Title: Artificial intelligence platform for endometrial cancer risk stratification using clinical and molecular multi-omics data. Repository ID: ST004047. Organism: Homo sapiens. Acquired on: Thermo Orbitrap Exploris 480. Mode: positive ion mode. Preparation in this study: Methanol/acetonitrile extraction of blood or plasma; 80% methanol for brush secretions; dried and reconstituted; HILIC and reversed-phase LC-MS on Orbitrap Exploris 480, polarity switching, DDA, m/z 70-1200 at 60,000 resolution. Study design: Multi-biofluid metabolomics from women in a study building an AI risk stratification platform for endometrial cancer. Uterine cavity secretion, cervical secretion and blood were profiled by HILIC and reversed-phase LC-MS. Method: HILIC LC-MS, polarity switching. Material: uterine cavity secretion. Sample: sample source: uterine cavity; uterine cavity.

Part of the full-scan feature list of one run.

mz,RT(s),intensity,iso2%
120.102,397,6.3e6,-
203.114,397,1.0e7,-
241.155,398,1.2e7,-
104.992,400,3.7e7,-
146.117,400,1.9e7,-
178.059,400,8.8e6,-
144.927,400,7.4e6,-
148.060,401,1.2e7,-
200.041,401,1.1e7,-
191.040,401,9.3e6,-
84.044,401,7.9e6,-
253.999,401,1.0e7,-
214.006,403,5.0e7,-
192.024,403,3.4e7,-
284.972,403,7.9e6,-
378.012,403,6.1e6,-
296.009,403,3.8e7,-
460.015,403,9.6e6,-
542.018,403,9.0e6,-
401.973,403,8.3e6,-
565.979,403,8.1e6,-
483.976,403,7.7e6,-
647.982,403,6.9e6,-
104.992,404,1.7e8,-
128.953,407,1.3e8,-
226.988,407,2.8e7,-
374.962,407,2.7e7,-
281.994,407,6.9e6,-
199.991,408,9.6e6,-
268.999,409,4.1e8,1
515.007,409,1.0e8,-
433.004,409,1.0e8,-
292.960,409,8.9e7,-
104.107,409,8.8e7,-
597.010,409,4.6e7,5
351.001,409,3.1e7,-
679.013,409,3.1e7,-
186.995,410,2.1e8,1
784.977,410,3.7e7,5
866.980,410,2.7e7,11
808.938,410,2.5e7,-
761.016,410,2.4e7,7
843.019,410,1.6e7,8
948.984,410,1.6e7,-
925.022,410,1.1e7,-
1030.986,410,8.9e6,-
1007.025,410,6.6e6,-
714.955,410,6.2e6,-
128.953,411,1.3e8,-
620.971,411,4.9e7,-
702.974,411,4.3e7,6
456.965,411,3.2e7,-
144.985,411,1.3e7,-
972.945,411,1.3e7,-
767.937,411,7.4e6,-
743.975,411,7.4e6,-
796.958,411,6.7e6,-
661.972,411,6.0e6,-
538.968,411,5.2e7,5
726.936,411,3.0e7,5
562.930,411,2.0e7,-
890.941,411,2.0e7,-
1054.948,411,8.5e6,-
755.956,411,7.0e6,-
779.917,411,5.9e6,-
644.933,412,2.6e7,-
914.903,412,9.2e6,-
673.954,412,6.1e6,-
832.900,413,1.4e7,5
621.975,413,7.8e6,-
280.092,413,8.8e7,-
296.066,413,1.7e7,-
221.019,413,1.4e7,-
198.974,413,1.0e7,-
362.095,413,7.7e6,-
496.958,415,1.3e7,-
578.961,415,1.0e7,-
996.906,415,6.4e6,-
128.953,416,1.2e8,-
750.897,416,1.3e7,-
414.955,416,8.5e6,-
685.934,416,7.2e6,-
250.949,417,1.4e7,-
332.952,417,1.0e7,-
561.397,417,1.7e7,-
605.424,417,1.7e7,-
398.924,417,1.5e7,-
517.371,417,1.4e7,-
473.345,417,8.7e6,-
586.891,417,7.5e6,-
480.927,418,1.6e7,-
668.894,418,1.1e7,-
602.922,418,7.3e6,-
520.919,419,7.2e6,-
316.921,419,1.8e7,-
438.916,419,6.8e6,-
142.938,422,6.2e6,-
164.920,422,3.4e7,-
246.924,422,1.0e7,-
328.927,422,9.1e6,-
356.913,428,6.5e6,-
274.911,429,8.9e6,-
234.918,430,6.6e6,-
561.397,431,1.4e7,6
605.423,431,1.3e7,9
517.371,431,1.3e7,5
649.450,431,1.2e7,9
693.476,431,1.0e7,8
473.345,431,1.0e7,5
737.502,431,8.4e6,9
333.251,431,8.3e6,-
162.112,431,7.6e6,-
781.528,431,6.5e6,10
665.423,431,6.1e6,-
577.371,431,6.0e6,-
621.397,431,6.0e6,-
429.318,432,6.8e6,-
156.077,432,1.0e7,-
605.327,432,5.9e6,-
315.080,442,7.2e6,-
293.098,442,6.5e6,-
344.059,462,1.1e7,2
527.158,470,2.6e7,5
688.520,493,6.6e6,-
644.494,493,5.9e6,-
206.055,501,1.0e7,-
184.073,501,8.0e7,-
689.211,509,1.2e7,8
203.150,526,7.2e6,-
116.071,533,6.1e6,-
175.119,550,5.3e7,-
130.086,553,2.7e7,-
147.113,553,2.4e7,-
84.081,553,1.8e7,-
189.160,559,5.9e6,-
246.181,574,5.9e6,-
616.176,598,2.1e7,10
74.096,644,7.8e6,-
74.096,651,1.1e7,-
74.096,653,1.3e7,-
74.096,664,1.4e7,-
74.096,669,1.4e7,-
74.096,679,1.4e7,-
74.096,696,1.5e7,-
74.096,713,1.6e7,-
